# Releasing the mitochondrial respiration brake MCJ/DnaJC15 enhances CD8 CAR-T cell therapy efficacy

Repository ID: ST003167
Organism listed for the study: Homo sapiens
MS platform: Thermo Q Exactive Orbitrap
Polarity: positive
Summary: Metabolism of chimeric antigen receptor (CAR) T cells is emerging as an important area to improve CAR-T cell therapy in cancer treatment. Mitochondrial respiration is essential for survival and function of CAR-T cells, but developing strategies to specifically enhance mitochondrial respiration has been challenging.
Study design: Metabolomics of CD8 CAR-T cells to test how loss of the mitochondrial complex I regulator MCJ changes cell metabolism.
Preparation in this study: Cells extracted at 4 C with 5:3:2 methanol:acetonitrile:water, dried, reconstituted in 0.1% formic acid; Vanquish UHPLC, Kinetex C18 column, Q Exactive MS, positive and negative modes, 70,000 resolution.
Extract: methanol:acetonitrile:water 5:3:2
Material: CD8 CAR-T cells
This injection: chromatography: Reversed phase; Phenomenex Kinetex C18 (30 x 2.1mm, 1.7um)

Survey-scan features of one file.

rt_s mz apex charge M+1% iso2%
10 716.801 4.3e5 - - -
10 600.883 4.3e5 - - -
10 365.105 4.2e5 - - -
10 379.002 3.9e5 - - -
10 441.151 3.9e5 - - -
10 425.010 3.7e5 - - -
10 636.860 3.5e5 - - -
10 480.746 3.5e5 - - -
10 258.866 3.4e5 - - -
10 482.743 3.4e5 - - -
10 576.904 3.3e5 - - -
10 578.901 3.1e5 - - -
10 419.003 3.0e5 - - -
10 721.067 3.0e5 - - -
10 660.840 2.9e5 - - -
10 424.784 2.9e5 - - -
10 552.877 2.7e5 - - -
10 192.044 2.7e5 - - -
10 322.033 2.3e5 - - -
10 484.966 2.3e5 - - -
10 184.060 2.0e5 - - -
10 221.096 1.8e5 - - -
10 538.705 1.8e5 - - -
10 634.863 1.7e5 - - -
10 476.961 1.6e5 - - -
11 239.106 1.9e8 1 8 4
11 477.204 2.5e7 1 19 8
11 147.076 4.4e6 1 6 -
11 521.168 2.1e6 1 15 13
11 132.077 1.1e6 - - -
11 342.847 1.1e6 - - -
11 663.109 7.4e5 - - -
11 201.087 6.5e5 - - -
11 306.871 5.3e5 - - -
11 413.217 4.5e5 - - -
11 400.806 4.3e5 - - -
11 364.829 4.2e5 - - -
11 580.946 4.1e5 - - -
11 544.969 3.7e5 - - -
11 344.844 3.6e5 - - -
11 124.938 2.9e5 - - -
11 602.928 2.8e5 - - -
11 310.999 2.5e5 - - -
11 402.803 2.5e5 - - -
11 99.091 2.4e5 - - -
11 460.762 2.4e5 - - -
11 266.878 2.2e5 - - -
11 439.994 2.2e5 - - -
11 260.862 1.8e5 - - -
11 218.114 7.1e6 1 9 -
11 403.029 5.7e6 1 9 4
11 142.948 4.7e6 - - -
11 130.050 3.9e6 - - -
11 456.212 2.9e6 1 18 -
11 284.889 2.2e6 - - -
11 522.987 2.0e6 - - -
11 642.946 9.7e5 - - -
11 404.848 8.9e5 - - -
11 382.036 7.8e5 - - -
11 184.073 7.5e5 - - -
11 320.866 3.9e5 - - -
11 641.127 3.8e5 - - -
11 759.267 3.4e5 - - -
11 462.806 2.8e5 - - -
11 501.994 2.1e5 - - -
11 664.928 1.9e5 - - -
11 258.110 8.6e6 1 8 1
11 262.907 3.4e6 - - -
11 382.866 2.6e6 - - -
11 354.169 1.8e6 1 13 -
11 501.005 1.1e6 - - -
11 244.896 8.5e5 - - -
11 381.046 8.1e5 - - -
11 502.824 6.5e5 - - -
11 148.060 6.2e5 - - -
11 323.011 5.9e5 - - -
11 620.964 5.2e5 - - -
11 385.175 5.0e5 - - -
11 312.195 4.0e5 - - -
11 619.146 2.0e5 - - -
11 360.054 1.6e5 - - -
12 284.164 1.4e6 1 11 -
12 412.984 4.8e5 - - -
12 198.097 4.4e5 - - -
12 467.217 3.9e5 - - -
12 255.101 2.8e5 - - -
12 479.024 2.8e5 - - -
12 359.065 2.8e5 - - -
12 237.091 2.6e5 - - -
12 180.087 2.4e5 - - -
12 360.883 2.2e5 - - -
12 300.020 2.0e5 - - -
12 532.943 1.8e5 - - -
12 298.180 1.7e5 - - -
12 240.925 4.5e5 - - -
12 293.025 3.9e5 - - -
12 272.862 3.8e5 - - -
12 392.821 3.3e5 - - -
12 391.002 3.0e5 - - -
12 313.889 2.0e5 - - -
